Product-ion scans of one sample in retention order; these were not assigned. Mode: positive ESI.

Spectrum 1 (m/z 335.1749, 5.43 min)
257.1766(999); 245.1384(531); 243.1584(475); 192.1100(601); 189.1071(414); 176.1122(646); 171.0725(482); 164.1126(882); 164.0766(590); 138.0983(606)

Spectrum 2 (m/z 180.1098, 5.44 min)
180.1087(286); 162.0968(118); 122.0957(59); 121.0932(616); 120.0859(999); 119.0783(41); 118.0704(30); 107.0760(102); 106.0696(257); 105.0615(31)

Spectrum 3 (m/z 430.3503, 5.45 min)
430.3496(999); 389.2105(126); 273.2280(99); 273.1380(43); 264.1682(80); 255.2223(61); 180.1096(74); 161.1400(53); 133.0696(166); 128.0754(258)

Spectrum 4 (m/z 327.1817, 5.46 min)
327.1806(999); 221.0788(109); 203.0967(256); 202.0913(745); 184.0826(136); 180.1102(180); 147.0695(125); 130.0686(114); 125.1034(115); 120.0875(113)

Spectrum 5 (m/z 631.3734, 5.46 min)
329.1866(32); 328.1846(207); 327.1821(999); 202.0916(112); 180.1090(23)

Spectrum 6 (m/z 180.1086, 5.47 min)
180.1076(273); 162.0977(104); 134.0966(56); 122.0953(82); 121.0920(594); 120.0856(999); 118.0699(52); 107.0755(124); 106.0695(364); 103.0590(52)

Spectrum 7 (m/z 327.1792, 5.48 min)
327.1793(999); 241.0973(184); 211.1493(194); 203.0930(347); 202.0898(796); 181.1112(191); 147.0481(178); 135.1209(258); 121.0660(218); 107.0524(176)

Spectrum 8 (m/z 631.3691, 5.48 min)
629.3402(20); 329.1851(27); 328.1816(211); 327.1788(999); 203.0935(36); 202.0905(122); 180.1071(65)

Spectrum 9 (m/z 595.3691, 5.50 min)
595.3685(574); 593.3525(198); 471.2841(289); 470.2809(999); 469.2711(136); 468.2640(146); 346.1947(170); 345.1917(914); 344.1846(885); 343.1763(386)

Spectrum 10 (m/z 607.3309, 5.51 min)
482.2407(73); 345.1506(59); 316.1469(68); 315.1419(224); 304.1848(108); 303.1803(524); 301.1626(59); 181.1110(144); 180.1073(999); 124.0811(76)

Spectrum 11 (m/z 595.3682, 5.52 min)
595.3687(640); 593.3524(289); 471.2836(293); 470.2807(994); 469.2703(175); 468.2646(160); 346.1946(171); 345.1914(904); 344.1840(999); 343.1762(421)

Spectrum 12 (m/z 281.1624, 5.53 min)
187.1179(62); 173.1005(74); 161.1004(98); 148.0875(67); 147.0843(507); 145.0688(110); 134.0720(147); 133.0686(999); 107.0525(274); 105.0728(155)

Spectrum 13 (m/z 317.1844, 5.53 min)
187.1163(110); 173.1003(129); 161.0998(104); 147.0846(426); 145.0690(141); 134.0714(76); 133.0688(999); 132.0599(49); 107.0528(436); 105.0733(123)

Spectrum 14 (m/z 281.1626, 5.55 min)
187.1198(82); 161.1016(92); 147.0850(376); 146.0735(77); 145.0694(167); 134.0707(133); 133.0683(999); 108.0555(75); 107.0527(231); 105.0730(172)

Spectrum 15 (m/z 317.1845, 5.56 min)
173.1014(255); 161.0983(226); 159.0814(101); 148.0876(161); 147.0838(484); 145.0702(188); 134.0704(157); 133.0688(999); 107.0529(535); 105.0731(261)

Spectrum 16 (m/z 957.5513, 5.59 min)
480.2832(181); 479.2800(635); 463.2739(51); 462.2717(320); 461.2690(999); 443.2566(160); 426.2488(73); 425.2464(226); 407.2333(88); 247.1764(97)

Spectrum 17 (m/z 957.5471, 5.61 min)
480.2800(194); 479.2790(627); 462.2696(310); 461.2658(999); 444.2595(99); 443.2525(189); 426.2516(112); 425.2445(251); 407.2282(180); 265.1882(95)

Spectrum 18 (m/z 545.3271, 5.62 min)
545.3270(263); 423.2550(97); 422.2514(285); 421.2483(999); 420.2401(307); 419.2313(95); 406.2241(199); 298.1731(184); 297.1673(479); 271.1509(289)

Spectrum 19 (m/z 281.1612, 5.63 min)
187.1170(64); 173.1006(125); 161.1010(85); 147.0842(464); 145.0672(137); 134.0721(84); 133.0680(999); 131.0522(53); 107.0519(357); 105.0732(203)

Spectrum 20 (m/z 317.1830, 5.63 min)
187.1159(99); 173.1000(155); 161.0992(88); 148.0874(60); 147.0839(449); 145.0682(135); 134.0717(114); 133.0686(999); 107.0521(484); 105.0726(161)

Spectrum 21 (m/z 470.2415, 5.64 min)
468.3191(27); 347.1682(89); 346.1561(239); 345.1532(999); 317.1583(27); 303.1771(88); 301.1614(28); 266.1186(31); 180.1056(344); 166.0902(33)

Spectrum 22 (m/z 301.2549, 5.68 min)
243.1521(309); 180.1051(999); 153.0733(184); 147.1199(314); 145.1050(217); 145.0645(278); 133.0683(250); 131.0927(256); 130.0887(726); 129.1056(529)

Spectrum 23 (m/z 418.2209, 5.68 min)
418.2163(273); 416.3608(131); 370.2087(86); 296.1538(104); 295.1485(661); 294.1421(999); 250.1432(65); 235.1299(87); 180.1047(71); 120.0827(72)

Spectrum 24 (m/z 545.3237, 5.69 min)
545.3270(250); 422.2499(353); 421.2428(999); 420.2372(360); 406.2220(154); 299.1768(192); 298.1714(309); 297.1653(424); 271.1499(172); 180.1048(182)

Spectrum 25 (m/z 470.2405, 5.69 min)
453.2087(250); 347.1625(221); 346.1520(240); 345.1521(777); 305.1585(417); 262.1472(136); 181.1085(119); 180.1046(999); 121.0671(188); 107.0508(111)

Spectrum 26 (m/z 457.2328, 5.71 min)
457.2334(177); 351.2017(185); 239.1118(189); 228.1867(170); 227.1839(999); 185.1360(288); 183.1211(177); 171.1209(199); 145.0665(197); 143.0880(178)

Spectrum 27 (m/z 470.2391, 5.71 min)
347.1654(57); 346.1555(285); 345.1528(999); 327.1411(35); 317.1535(39); 305.1567(55); 181.1062(34); 180.1059(165); 138.0581(36); 121.0666(28)

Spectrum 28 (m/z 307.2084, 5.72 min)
247.1852(162); 183.1252(121); 182.1215(999); 180.1055(179); 164.1101(167); 136.1148(40); 126.0943(48); 123.1025(74); 122.0994(669); 109.0901(34)

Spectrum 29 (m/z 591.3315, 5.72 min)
591.3292(72); 470.2754(999); 469.2656(167); 468.2589(208); 345.1884(772); 344.1806(885); 343.1735(699); 299.1811(124); 180.1042(68); 166.0900(65)

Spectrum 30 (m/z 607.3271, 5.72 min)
482.2321(68); 318.1603(64); 317.1566(429); 315.1421(182); 304.1798(125); 303.1764(421); 301.1618(127); 257.1730(70); 181.1097(139); 180.1055(999)

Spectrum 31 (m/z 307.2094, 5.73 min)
247.1857(157); 183.1241(110); 182.1216(999); 180.1052(65); 164.1104(163); 136.1145(63); 126.0943(56); 123.1030(85); 122.0998(823); 108.0834(43)

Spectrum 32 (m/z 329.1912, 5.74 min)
329.1905(999); 277.2244(115); 239.1839(101); 216.1089(115); 182.1222(106); 182.0872(142); 180.1066(104); 148.0738(105); 147.1155(93); 108.0840(90)

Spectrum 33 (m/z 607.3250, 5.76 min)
484.2532(38); 482.2373(54); 317.1559(53); 315.1389(59); 304.1791(92); 303.1761(457); 301.1607(123); 181.1081(98); 180.1052(999); 124.0789(73)

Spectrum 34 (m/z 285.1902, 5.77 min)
239.1835(173); 216.1384(219); 209.0977(147); 197.1378(141); 176.0849(217); 175.0785(999); 157.1045(145); 155.0912(149); 133.0702(262); 121.0640(161)

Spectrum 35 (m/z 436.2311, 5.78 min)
182.0848(265); 180.1040(61); 166.0866(64); 165.0776(53); 164.0733(762); 138.0943(114); 136.0778(169); 131.0693(86); 130.0672(999); 126.0929(77)

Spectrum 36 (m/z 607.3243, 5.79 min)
482.2347(40); 317.1548(36); 304.1788(98); 303.1752(486); 301.1603(27); 182.0841(40); 181.1076(104); 180.1051(999); 164.0738(32); 124.0775(68)

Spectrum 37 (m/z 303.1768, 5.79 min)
243.1551(80); 181.1065(100); 180.1047(999); 164.0722(175); 138.0940(105); 136.0778(166); 134.0990(71); 122.0967(92); 121.0900(111); 120.0820(121)

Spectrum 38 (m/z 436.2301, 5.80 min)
182.0837(481); 166.0893(73); 165.0773(110); 164.0731(999); 138.0944(125); 136.0773(252); 131.0684(154); 130.0678(772); 126.0918(104); 124.0770(109)

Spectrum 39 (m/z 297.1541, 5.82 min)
149.0623(66); 148.0863(105); 147.0830(999); 134.0711(71); 133.0670(830); 132.0591(74); 121.0674(148); 119.0877(87); 107.0508(245); 105.0717(214)

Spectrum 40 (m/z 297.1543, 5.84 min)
149.0621(85); 148.0857(134); 147.0827(999); 134.0700(90); 133.0672(772); 132.0595(68); 121.0665(153); 119.0872(86); 107.0511(212); 105.0718(240)

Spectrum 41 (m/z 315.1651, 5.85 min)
159.0831(64); 149.0622(369); 147.0829(327); 134.0707(98); 133.0674(999); 122.0703(75); 121.0673(765); 107.0514(428); 105.0722(210); 103.0566(105)

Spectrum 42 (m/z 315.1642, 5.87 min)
159.0820(60); 149.0620(358); 147.0823(344); 134.0695(86); 133.0669(999); 122.0694(89); 121.0668(881); 107.0510(465); 105.0721(267); 103.0559(131)

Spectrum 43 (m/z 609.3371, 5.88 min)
486.2603(46); 485.2553(65); 484.2534(148); 304.1776(109); 303.1754(496); 287.1380(42); 182.0835(53); 181.1076(132); 180.1046(999); 124.0770(64)

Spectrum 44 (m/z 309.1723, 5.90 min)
309.1732(999); 281.1828(167); 247.1805(179); 183.1217(337); 182.1184(946); 181.1056(332); 164.1090(267); 149.0600(194); 122.0980(511); 121.0664(161)

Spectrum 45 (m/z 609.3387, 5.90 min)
486.2649(31); 484.2520(56); 482.2384(29); 304.1792(98); 303.1746(460); 182.0830(53); 181.1071(107); 180.1044(999); 164.0721(46); 124.0784(60)

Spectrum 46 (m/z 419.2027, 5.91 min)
303.1650(112); 301.1565(115); 296.1449(206); 295.1460(853); 294.1390(999); 236.1337(133); 235.1277(142); 188.0690(155); 180.1059(201); 130.0693(114)

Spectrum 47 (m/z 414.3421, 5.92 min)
414.3409(999); 294.1403(215); 273.2208(121); 250.1152(119); 180.1023(214); 168.1048(137); 166.0889(145); 121.0657(127); 112.0777(181); 105.0707(148)

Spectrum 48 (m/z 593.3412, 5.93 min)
593.3425(292); 471.2748(209); 470.2701(999); 469.2605(189); 468.2576(184); 345.1831(644); 344.1769(881); 343.1696(649); 299.1794(400); 180.1020(121)

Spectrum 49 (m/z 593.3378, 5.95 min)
593.3389(320); 591.3265(131); 471.2709(125); 470.2683(844); 469.2581(178); 468.2524(200); 345.1835(555); 344.1754(999); 343.1681(670); 299.1772(150)

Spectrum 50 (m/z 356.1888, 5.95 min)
356.1890(361); 209.1366(92); 208.1353(999); 193.0867(106); 192.1034(537); 149.0606(84); 148.0789(152); 147.0811(190); 121.0660(558); 107.0504(457)

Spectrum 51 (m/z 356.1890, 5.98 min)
356.1902(510); 293.1298(118); 209.1359(173); 208.1343(999); 192.1039(386); 149.0593(163); 148.0766(270); 147.0811(313); 121.0663(704); 107.0504(851)

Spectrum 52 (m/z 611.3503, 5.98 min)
611.3493(21); 486.2636(30); 305.1849(38); 304.1759(51); 303.1730(254); 181.1066(139); 180.1035(999); 164.0720(27); 126.0922(24); 124.0766(26)

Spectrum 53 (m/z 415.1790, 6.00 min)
415.1772(193); 294.1393(130); 266.1394(206); 250.1101(251); 245.0424(198); 244.0369(999); 222.1137(187); 147.0823(141); 121.0656(284); 107.0517(183)

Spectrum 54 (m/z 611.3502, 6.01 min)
485.2518(36); 484.2503(89); 305.1872(28); 304.1763(70); 303.1725(335); 182.0820(46); 181.1075(140); 180.1039(999); 164.0710(43); 124.0775(68)

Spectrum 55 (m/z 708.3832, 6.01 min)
708.3849(999); 706.3652(447); 585.3099(221); 584.3055(300); 524.2820(174); 511.2782(158); 460.2234(193); 459.2166(438); 458.2116(848); 180.1040(121)

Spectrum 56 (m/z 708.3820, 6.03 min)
708.3818(999); 706.3682(528); 585.3093(282); 584.3050(263); 525.2843(127); 524.2814(177); 511.2750(140); 460.2188(202); 459.2162(605); 458.2118(955)

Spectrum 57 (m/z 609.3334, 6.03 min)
484.2485(75); 317.1505(43); 304.1756(79); 303.1732(387); 287.1408(40); 182.0827(61); 181.1057(114); 180.1031(999); 164.0716(34); 124.0774(54)

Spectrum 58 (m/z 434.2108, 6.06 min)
414.3381(174); 309.1249(981); 291.1144(420); 249.1040(180); 180.1027(176); 166.0858(240); 164.0723(183); 148.0753(226); 144.0453(999); 130.0663(219)

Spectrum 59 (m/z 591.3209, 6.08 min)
591.3212(228); 589.3054(106); 467.2388(342); 466.2364(999); 465.2260(360); 464.2211(440); 406.2169(102); 344.1740(172); 343.1660(137); 299.1411(421)

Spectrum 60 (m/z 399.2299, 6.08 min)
293.1886(114); 275.1767(101); 274.1443(155); 272.1299(137); 169.1060(95); 168.1029(999); 166.0869(53); 150.0921(190); 108.0813(191); 107.0502(230)

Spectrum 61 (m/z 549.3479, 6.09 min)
549.3488(391); 547.3652(172); 425.2717(228); 424.2582(183); 423.2527(142); 302.1913(111); 301.1868(295); 300.1828(999); 299.1765(958); 180.1015(130)

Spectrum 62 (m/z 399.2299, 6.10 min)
293.1867(102); 275.1763(84); 274.1446(153); 272.1285(135); 169.1045(108); 168.1026(999); 166.0869(67); 150.0914(196); 108.0809(244); 107.0501(327)

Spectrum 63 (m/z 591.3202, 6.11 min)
591.3196(270); 589.3058(71); 467.2391(328); 466.2359(999); 465.2268(212); 464.2202(257); 406.2140(77); 348.2078(78); 344.1735(74); 299.1401(410)

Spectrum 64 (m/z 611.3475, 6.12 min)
486.2599(25); 361.1779(23); 305.1854(57); 304.1741(36); 303.1705(138); 182.0819(29); 181.1059(134); 180.1027(999); 124.0746(40)

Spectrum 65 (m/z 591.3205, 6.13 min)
591.3204(203); 589.3038(66); 467.2386(317); 466.2355(999); 465.2252(194); 464.2190(250); 406.2130(83); 348.2076(79); 300.1432(76); 299.1400(436)

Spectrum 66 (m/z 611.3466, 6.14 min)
486.2603(27); 484.2453(40); 466.2271(34); 305.1862(40); 304.1756(50); 303.1699(149); 182.0813(29); 181.1050(178); 180.1021(999); 166.0847(27)

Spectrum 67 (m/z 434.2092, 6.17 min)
414.3370(140); 311.1385(183); 309.1236(273); 291.1156(150); 166.0872(133); 164.0692(157); 148.0748(124); 146.0278(92); 145.0482(130); 144.0444(999)

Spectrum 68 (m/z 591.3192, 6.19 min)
591.3186(299); 467.2369(326); 466.2335(999); 465.2243(168); 464.2204(257); 345.1794(142); 344.1730(393); 343.1654(249); 299.1392(328); 180.1002(127)

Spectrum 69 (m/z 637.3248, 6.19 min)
348.1630(135); 347.1590(326); 344.1724(107); 343.1613(216); 304.1771(106); 303.1705(342); 289.1566(295); 181.1033(130); 180.1014(999); 166.0874(149)

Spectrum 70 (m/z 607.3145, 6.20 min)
589.3002(158); 480.2174(106); 465.2204(218); 464.2193(196); 304.1716(125); 303.1705(396); 301.1559(101); 299.1396(126); 181.1039(136); 180.1014(999)

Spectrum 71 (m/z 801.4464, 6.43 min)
512.2862(180); 511.2873(681); 499.2855(149); 388.2159(177); 387.2111(497); 374.2027(284); 304.1711(186); 303.1652(999); 209.1247(157); 180.0996(472)

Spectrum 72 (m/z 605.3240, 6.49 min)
305.1728(25); 304.1707(190); 303.1684(999); 302.1586(60); 244.1498(28); 243.1470(156); 166.0831(28)

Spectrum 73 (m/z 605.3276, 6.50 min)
305.1727(24); 304.1709(191); 303.1679(999); 302.1593(81); 301.1516(26); 244.1495(40); 243.1470(180); 180.0996(22); 166.0841(57)

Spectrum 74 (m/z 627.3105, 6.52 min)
500.2297(200); 326.1536(352); 325.1495(862); 323.1802(530); 303.1685(685); 301.1531(309); 210.1123(370); 208.0927(294); 180.0997(999); 166.0830(234)

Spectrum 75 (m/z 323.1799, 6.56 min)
323.1798(999); 300.1497(142); 278.1786(165); 251.2106(142); 234.1435(132); 180.1007(302); 162.0910(132); 149.0969(219); 127.0708(134); 119.0870(227)

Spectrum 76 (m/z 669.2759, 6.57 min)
452.2241(85); 451.2184(123); 368.1824(120); 303.1650(125); 302.1576(310); 301.1516(999); 286.1329(97); 257.1624(205); 180.1022(109); 177.0532(99)

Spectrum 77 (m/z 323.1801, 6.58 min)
323.1805(999); 303.1738(93); 250.0902(71); 197.1211(84); 196.1331(78); 187.1126(73); 170.0685(77); 161.1284(112); 147.0663(79); 122.0627(68)

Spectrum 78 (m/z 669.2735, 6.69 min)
451.2199(59); 368.1872(156); 303.1649(105); 302.1541(267); 301.1511(999); 286.1268(72); 257.1628(83); 241.1295(50); 213.1022(64); 180.0972(76)

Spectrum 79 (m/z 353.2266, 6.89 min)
353.2240(999); 349.1531(76); 335.2144(151); 280.1590(84); 218.0410(105); 180.0980(85); 169.0958(86); 133.0963(100); 121.0952(79); 117.0652(99)

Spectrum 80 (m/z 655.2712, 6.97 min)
655.2725(999); 498.2152(67); 366.2019(114); 359.1334(67); 353.2256(94); 303.1647(75); 236.1239(96); 234.1079(68); 180.0979(103); 166.0833(122)

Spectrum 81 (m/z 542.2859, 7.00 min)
509.2911(58); 483.2156(97); 420.2187(72); 381.1751(62); 344.1700(57); 289.1566(67); 187.0603(68); 163.1151(131); 162.1102(999); 110.0759(59)

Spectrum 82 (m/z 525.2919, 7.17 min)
525.2897(999); 441.2362(219); 378.2366(183); 378.2039(408); 377.2400(676); 293.1855(250); 232.1679(330); 230.1529(237); 164.1030(278); 121.0649(258)

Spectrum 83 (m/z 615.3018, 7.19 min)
491.2219(316); 490.2192(985); 343.1708(117); 342.1666(375); 324.1569(167); 304.1692(81); 303.1673(290); 181.1025(113); 180.1000(999); 149.0577(113)

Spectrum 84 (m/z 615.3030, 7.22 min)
491.2220(388); 490.2195(999); 343.1703(110); 342.1670(454); 324.1557(136); 303.1678(308); 282.1453(118); 180.0999(843); 149.0588(100); 121.0631(120)

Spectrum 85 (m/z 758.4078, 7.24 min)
633.3239(157); 469.2502(237); 468.2451(688); 344.1689(520); 343.1616(682); 335.1790(170); 331.1592(146); 304.1707(223); 303.1668(999); 180.0991(977)

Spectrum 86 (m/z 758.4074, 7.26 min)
633.3224(162); 469.2524(270); 468.2469(735); 345.1706(180); 344.1670(492); 343.1637(673); 304.1719(195); 303.1689(953); 181.1026(236); 180.1001(999)

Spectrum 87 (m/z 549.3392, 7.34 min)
547.3485(80); 303.1619(73); 299.1705(61); 258.1682(100); 257.1610(393); 181.1038(201); 180.0998(999); 134.0954(237); 132.0792(43); 126.0914(44)

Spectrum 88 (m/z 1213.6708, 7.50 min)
620.3447(336); 619.3406(999); 618.3291(391); 617.3269(876); 615.3062(119); 327.1643(215); 325.1484(155); 315.1644(462); 313.1480(211); 202.0810(90)

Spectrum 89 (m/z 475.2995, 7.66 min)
473.3206(624); 433.2384(999); 255.2016(594); 181.0984(569); 165.0857(659); 149.0958(564); 141.0712(639); 135.1180(549); 123.1150(574); 119.0871(984)

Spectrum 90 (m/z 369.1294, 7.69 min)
285.1059(185); 253.0860(217); 177.0525(999); 161.0584(124); 149.0569(242); 146.0350(148); 145.0259(873); 137.0590(242); 117.0339(164); 105.0719(120)

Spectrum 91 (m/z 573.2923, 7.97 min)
573.2916(663); 425.2382(852); 414.2033(782); 381.2219(355); 380.2197(999); 379.2361(271); 266.1523(561); 232.1671(741); 147.0806(385); 121.0654(382)

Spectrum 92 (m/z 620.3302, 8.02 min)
561.2518(103); 337.2318(113); 335.2099(57); 327.1631(60); 315.1647(131); 313.1499(86); 202.0802(71); 163.1127(107); 162.1105(999); 103.0382(61)

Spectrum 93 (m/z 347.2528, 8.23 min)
347.2538(999); 331.2015(103); 193.1149(103); 182.1218(107); 169.0956(98); 146.0654(103); 109.1019(106); 107.0849(189); 95.0621(101); 93.0669(112)

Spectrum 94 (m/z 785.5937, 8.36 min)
375.2876(112); 359.2833(93); 358.2816(895); 357.2821(999); 340.2693(67); 339.2662(249); 321.2557(85); 243.2088(74); 215.1778(82); 195.1362(85)

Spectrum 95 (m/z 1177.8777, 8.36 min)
786.5936(254); 785.5914(307); 767.5768(77); 393.2976(75); 376.2902(150); 375.2885(702); 359.2831(99); 358.2818(847); 357.2816(999); 339.2661(200)

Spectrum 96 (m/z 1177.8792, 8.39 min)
786.5927(269); 785.5915(313); 767.5770(79); 393.2971(78); 376.2906(159); 375.2884(729); 359.2827(107); 358.2818(847); 357.2817(999); 339.2661(240)

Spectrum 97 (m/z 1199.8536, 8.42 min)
809.5713(30); 808.5690(80); 807.5685(157); 434.2919(37); 433.2888(120); 417.2855(42); 416.2824(293); 415.2788(999); 414.2664(54); 413.2628(165)

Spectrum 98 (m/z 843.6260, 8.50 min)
448.2459(132); 417.3275(68); 416.3193(159); 415.3165(557); 399.3105(82); 398.3093(261); 397.3056(999); 383.3266(68); 358.2818(64); 357.2751(170)

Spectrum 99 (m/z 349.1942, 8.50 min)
349.1952(999); 307.1115(114); 271.1496(126); 268.0946(134); 247.1239(140); 229.1032(136); 227.1419(114); 171.1135(131); 163.0811(111); 161.1265(150)

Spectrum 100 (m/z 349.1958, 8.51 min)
349.1940(999); 347.2100(114); 255.2089(114); 236.1360(134); 227.0635(154); 179.0741(157); 119.0805(145); 109.0646(108); 105.0725(160); 95.0874(169)

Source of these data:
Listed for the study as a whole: Homo sapiens, Rattus norvegicus
Instrument: maXis
Preparation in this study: Stool extracts, C18 reversed-phase UHPLC, Bruker maXis Impact QTOF, positive polarity LC-MS/MS.
This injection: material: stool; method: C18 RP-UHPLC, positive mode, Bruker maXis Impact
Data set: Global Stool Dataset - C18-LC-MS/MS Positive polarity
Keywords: Stool
Accession: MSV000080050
